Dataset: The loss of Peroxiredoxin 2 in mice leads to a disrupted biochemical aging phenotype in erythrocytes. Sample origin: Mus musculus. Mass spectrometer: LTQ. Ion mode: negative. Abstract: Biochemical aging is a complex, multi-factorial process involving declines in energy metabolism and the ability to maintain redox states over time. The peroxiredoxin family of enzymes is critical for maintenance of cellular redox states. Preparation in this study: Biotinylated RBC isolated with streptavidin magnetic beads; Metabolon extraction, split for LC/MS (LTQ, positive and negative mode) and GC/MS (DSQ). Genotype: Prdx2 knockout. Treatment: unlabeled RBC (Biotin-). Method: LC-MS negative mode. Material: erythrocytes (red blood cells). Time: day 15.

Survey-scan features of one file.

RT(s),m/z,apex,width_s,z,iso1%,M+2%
274,450.8,1.5e3,4,-,-,-
274,569.7,1.4e3,3,-,-,-
274,425.9,1.4e3,3,-,-,-
274,543.9,1.4e3,5,-,-,-
274,242.3,4.8e3,19,-,-,-
274,250.3,3.8e3,7,-,-,-
274,704.9,2.8e3,2,-,-,-
274,409.5,1.7e3,5,-,-,-
274,375.5,1.6e3,9,-,-,-
274,429.9,1.4e3,6,-,-,-
274,397.8,1.4e3,6,-,-,-
274,423.4,1.3e3,5,-,-,-
275,372.4,3.5e3,8,-,-,-
275,272.8,3.0e3,7,-,-,-
275,490.2,2.1e3,6,-,-,-
275,300.2,1.8e3,5,-,-,-
275,459.4,1.8e3,5,-,-,-
275,398.9,1.7e3,6,-,-,-
275,448.3,1.5e3,4,-,-,-
275,482.0,1.4e3,7,-,-,-
275,553.4,1.3e3,4,-,-,-
275,400.9,4.8e3,10,-,-,-
275,476.3,2.0e3,7,-,-,-
275,354.6,1.9e3,4,-,-,-
275,359.4,1.8e3,13,-,-,-
275,388.4,1.6e3,3,-,-,-
275,260.4,1.4e3,5,-,-,-
275,238.4,1.4e3,8,-,-,-
275,706.9,1.3e3,7,-,-,-
276,632.2,3.6e3,4,1,54,-
276,673.2,3.5e3,2,1,32,-
276,518.4,2.5e3,4,-,-,-
276,564.1,2.1e3,8,-,-,-
276,408.0,2.1e3,3,-,-,-
276,628.6,1.6e3,4,-,-,-
276,478.0,1.5e3,4,-,-,-
276,495.7,1.3e3,3,-,-,-
276,330.8,4.1e3,6,-,-,-
276,262.2,3.0e3,2,-,-,-
276,344.4,2.0e3,3,-,-,-
276,680.5,1.7e3,4,-,-,-
276,406.5,1.6e3,7,-,-,-
276,685.2,1.5e3,4,-,-,-
276,609.6,1.4e3,9,-,-,-
276,351.4,1.3e3,8,-,-,-
276,352.3,1.3e3,4,-,-,-
277,676.3,2.1e3,4,-,-,-
277,479.2,2.0e3,8,-,-,-
277,343.1,1.9e3,9,-,-,-
277,466.5,1.9e3,2,-,-,-
277,327.6,1.9e3,3,-,-,-
277,522.7,1.8e3,3,-,-,-
277,452.3,1.8e3,5,-,-,-
277,454.6,1.4e3,4,-,-,-
277,590.3,1.6e3,5,-,-,-
277,404.3,1.5e3,7,-,-,-
277,860.0,1.3e3,3,-,-,-
278,357.8,2.2e3,3,-,-,-
278,432.6,1.9e3,5,-,-,-
278,428.6,1.6e3,8,-,-,-
278,468.9,1.6e3,5,-,-,-
278,517.9,1.5e3,3,-,-,-
278,555.8,1.4e3,5,-,-,-
278,595.3,1.4e3,4,-,-,-
278,265.3,3.9e3,6,-,-,-
278,325.3,2.9e3,10,-,-,-
278,451.9,2.0e3,3,-,-,-
278,756.2,1.9e3,2,-,-,-
278,322.4,1.9e3,5,-,-,-
278,414.1,1.6e3,1,-,-,-
278,575.7,1.3e3,8,-,-,-
278,387.7,1.3e3,4,-,-,-
278,267.3,4.0e3,3,-,-,-
278,672.8,3.1e3,3,-,-,-
278,386.9,2.7e3,4,-,-,-
278,384.6,2.1e3,4,-,-,-
278,545.6,1.9e3,3,-,-,-
278,588.2,1.9e3,4,-,-,-
278,606.3,1.7e3,2,-,-,-
278,450.5,1.6e3,4,-,-,-
278,448.8,1.4e3,5,-,-,-
278,589.2,1.4e3,3,-,-,-
278,542.7,1.4e3,4,-,-,-
278,586.3,1.3e3,4,-,-,-
278,527.5,1.3e3,3,-,-,-
279,266.5,7.9e3,6,-,-,-
279,376.9,5.5e3,3,1,41,-
279,328.6,5.0e3,13,-,-,-
279,268.5,3.0e3,3,-,-,-
279,386.1,1.9e3,2,-,-,-
279,447.2,1.5e3,7,-,-,-
279,588.6,1.5e3,7,-,-,-
279,337.8,1.4e3,3,-,-,-
279,496.4,1.4e3,3,-,-,-
279,389.7,1.4e3,4,-,-,-
279,792.1,1.4e3,5,-,-,-
279,390.9,1.4e3,4,-,-,-
279,653.1,1.3e3,6,-,-,-
279,329.4,4.2e3,11,-,-,-
279,344.8,1.9e3,6,-,-,-
